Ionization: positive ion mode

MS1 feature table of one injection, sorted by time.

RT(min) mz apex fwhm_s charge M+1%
0.05 102.008 4.1e0 3 - -
0.07 183.008 5.1e0 5 - -
0.07 100.516 2.7e0 3 - -
0.08 147.066 5.1e0 3 - -
0.10 163.961 5.1e0 4 - -
0.12 101.047 3.0e0 3 - -
0.14 126.962 8.0e0 5 - -
0.14 156.956 5.3e0 6 - -
0.14 129.041 8.1e0 4 - -
0.15 139.025 1.3e1 4 - -
0.16 115.958 6.7e0 7 - -
0.16 140.961 5.1e0 4 - -
0.17 117.936 2.2e1 3 - -
0.17 116.968 3.0e0 4 - -
0.18 112.958 1.2e1 4 - -
0.19 157.999 5.8e0 4 - -
0.19 184.988 5.1e0 4 - -
0.21 154.971 1.0e1 3 - -
0.21 111.971 8.2e0 4 - -
0.24 101.050 7.1e0 3 - -
0.24 100.509 4.1e0 3 - -
0.25 118.945 1.1e1 8 - -
0.25 102.102 5.1e0 3 - -
0.26 163.097 1.0e1 5 - -
0.27 114.974 9.1e0 5 - -
0.27 111.032 8.1e0 4 - -
0.27 115.066 2.0e0 4 - -
0.28 128.956 4.3e1 7 - -
0.28 135.954 1.8e1 5 - -
0.29 139.959 8.4e0 5 - -
0.31 186.959 2.6e1 5 - -
0.31 101.959 3.0e0 4 - -
0.33 140.970 4.9e0 3 - -
0.33 131.929 3.0e0 5 - -
0.34 184.980 7.1e0 5 - -
0.35 114.979 7.1e0 5 - -
0.36 135.946 1.5e1 12 - -
0.36 118.951 9.2e0 3 - -
0.37 130.971 4.4e1 6 - -
0.37 163.940 9.8e0 6 - -
0.37 139.017 5.1e0 5 - -
0.37 179.063 4.1e0 5 - -
0.37 336.882 2.0e0 3 - -
0.39 142.973 1.4e1 4 - -
0.40 149.967 7.1e0 7 - -
0.41 158.964 6.5e1 8 - -
0.41 129.032 3.4e0 5 - -
0.42 119.058 5.1e0 4 - -
0.44 184.979 6.1e0 5 - -
0.45 101.038 4.1e0 4 - -
0.45 131.978 3.0e0 7 - -
0.47 119.048 3.0e0 6 - -
0.49 112.955 1.1e1 5 - -
0.50 163.932 6.1e0 4 - -
0.50 105.962 4.1e0 5 - -
0.50 100.506 4.1e0 4 - -
0.52 143.963 1.6e1 3 - -
0.52 114.075 1.0e1 5 - -
0.52 145.942 2.5e1 6 - -
0.52 117.936 2.4e1 7 - -
0.52 147.080 3.0e0 3 - -
0.55 297.077 3.0e0 4 - -
0.57 111.028 9.1e0 4 - -
0.58 186.970 2.4e1 5 - -
0.59 107.952 1.1e1 4 - -
0.63 105.943 2.0e0 4 - -
0.64 109.954 3.1e0 4 - -
0.65 158.971 7.1e1 3 - -
0.65 130.977 3.5e1 3 - -
0.66 141.962 1.1e2 2 - -
0.66 135.953 1.0e1 4 - -
0.70 255.948 1.1e2 3 - -
0.70 612.900 9.0e1 3 - -
0.70 755.850 8.8e1 3 - -
0.70 498.911 6.4e1 3 - -
0.70 116.989 4.2e1 4 - -
0.70 868.848 3.5e1 2 - -
0.70 684.828 3.5e1 3 - -
0.71 524.912 1.1e2 4 - -
0.71 269.957 9.2e1 3 - -
0.71 412.927 8.8e1 4 - -
0.71 452.908 7.5e1 4 - -
0.71 610.888 7.4e1 3 - -
0.71 386.918 6.7e1 4 - -
0.71 483.864 6.0e1 4 - -
0.71 446.837 5.5e1 3 - -
0.71 453.898 3.9e1 3 - -
0.71 110.266 2.8e1 3 - -
0.71 156.022 2.8e1 4 - -
0.72 525.910 8.6e1 4 - -
0.72 450.903 7.0e1 4 - -
0.73 411.933 8.1e1 4 - -
0.73 528.881 6.4e1 3 - -
0.73 300.908 6.0e1 4 - -
0.73 105.004 4.9e1 4 - -
0.73 149.953 3.8e1 4 - -
0.73 588.832 2.9e1 3 - -
0.73 151.959 2.2e1 6 - -
0.74 256.947 8.7e1 5 - -
0.74 100.027 7.4e1 5 - -
0.74 117.949 6.1e1 4 - -
0.74 115.992 3.8e1 3 - -
0.78 276.879 9.7e1 3 - -
0.78 510.788 8.9e1 2 - -
0.86 252.981 9.6e1 3 - -
0.92 134.050 6.6e1 5 - -
0.95 1139.285 8.8e1 3 - -
0.97 169.018 7.5e1 4 - -
0.97 243.994 5.0e1 3 - -
0.98 244.997 7.0e1 3 - -
0.98 116.077 3.1e1 3 - -
1.02 501.027 3.1e1 4 - -
1.03 165.063 5.5e1 5 - -
1.03 275.996 3.0e1 6 - -
1.04 495.019 3.5e1 3 - -
1.04 493.991 1.6e1 5 - -
1.05 127.042 3.7e1 4 - -
1.05 174.896 3.7e1 2 - -
1.05 314.985 1.7e1 3 - -
1.05 912.015 1.5e1 6 - -
1.05 101.025 1.0e1 4 - -
1.06 123.049 4.6e1 3 - -
1.06 102.053 2.2e1 9 - -
1.07 776.120 2.0e1 4 - -
1.08 165.057 4.1e1 4 - -
1.09 115.046 2.0e1 4 - -
1.09 116.074 1.3e1 4 - -
1.10 383.082 1.0e2 4 - -
1.11 264.031 3.4e1 5 - -
1.11 113.970 1.4e1 5 - -
1.11 518.019 7.1e0 4 - -
1.13 277.989 4.5e1 4 - -
1.14 174.904 1.9e1 5 - -
1.14 334.963 1.6e1 5 - -
1.16 286.913 6.1e0 4 - -
1.17 517.012 3.0e1 3 - -
1.17 134.047 1.6e1 3 - -
1.18 361.955 1.3e1 3 - -
1.19 131.050 6.1e0 4 - -
1.20 493.985 5.1e0 3 - -
1.21 437.967 1.0e1 5 - -
1.22 149.055 8.1e0 5 - -
1.23 304.145 1.3e1 4 - -
1.23 171.036 1.1e1 4 - -
1.23 276.130 9.0e1 6 - -
1.23 268.957 2.1e1 4 - -
1.23 365.001 1.0e1 4 - -
1.24 113.031 1.1e1 4 - -
1.24 102.050 9.1e0 9 - -
1.25 335.963 1.7e1 2 - -
1.26 175.031 1.2e1 3 - -
1.27 428.039 3.1e1 3 - -
1.27 141.967 2.9e1 6 - -
1.27 114.077 1.4e1 3 - -
1.29 157.019 4.2e1 5 - -
1.30 128.953 2.5e1 6 - -
1.30 495.007 1.3e1 4 - -
1.30 392.965 1.0e1 7 - -
1.30 224.079 6.0e0 3 - -
1.32 115.043 3.5e1 4 - -
1.33 152.058 3.6e1 4 - -
1.33 392.000 1.2e1 3 - -
1.34 230.997 3.9e1 10 - -
1.34 161.091 3.3e1 4 - -
1.34 111.014 2.1e1 7 - -
1.34 425.994 1.1e1 5 - -
1.34 184.077 9.1e0 4 - -
1.34 145.948 5.9e0 3 - -
1.35 393.984 2.1e1 4 - -
1.37 127.040 1.8e1 6 - -
1.38 158.967 2.0e1 7 - -
1.39 104.064 1.8e1 5 - -
1.39 382.000 9.7e0 3 - -
1.39 185.950 7.1e0 4 - -
1.39 469.964 3.0e0 4 - -
1.40 158.962 2.0e1 10 - -
1.40 175.034 1.3e1 5 - -
1.40 277.041 8.7e1 3 - -
1.40 123.050 5.3e1 7 - -
1.40 128.952 1.2e1 3 - -
1.41 403.991 1.0e1 7 - -
1.41 110.018 6.8e0 4 - -
1.41 101.018 4.1e0 5 - -
1.42 171.034 6.5e0 4 - -
1.44 223.075 1.4e1 5 - -
1.44 145.051 1.1e1 5 - -
1.44 303.981 9.1e0 4 - -
1.44 406.158 7.1e0 6 - -
1.45 453.973 9.1e0 4 - -
1.48 381.086 9.0e1 5 - -
1.48 222.071 8.3e1 5 - -
1.48 125.026 7.8e1 5 - -
1.49 143.037 9.4e1 3 - -
1.49 113.028 7.8e1 4 - -
1.51 147.030 4.8e1 4 - -
1.51 261.071 2.0e1 4 - -
1.51 114.075 1.7e1 4 - -
1.51 175.025 4.0e1 3 - -
1.52 673.191 1.1e2 3 - -
1.52 406.147 4.5e1 5 - -
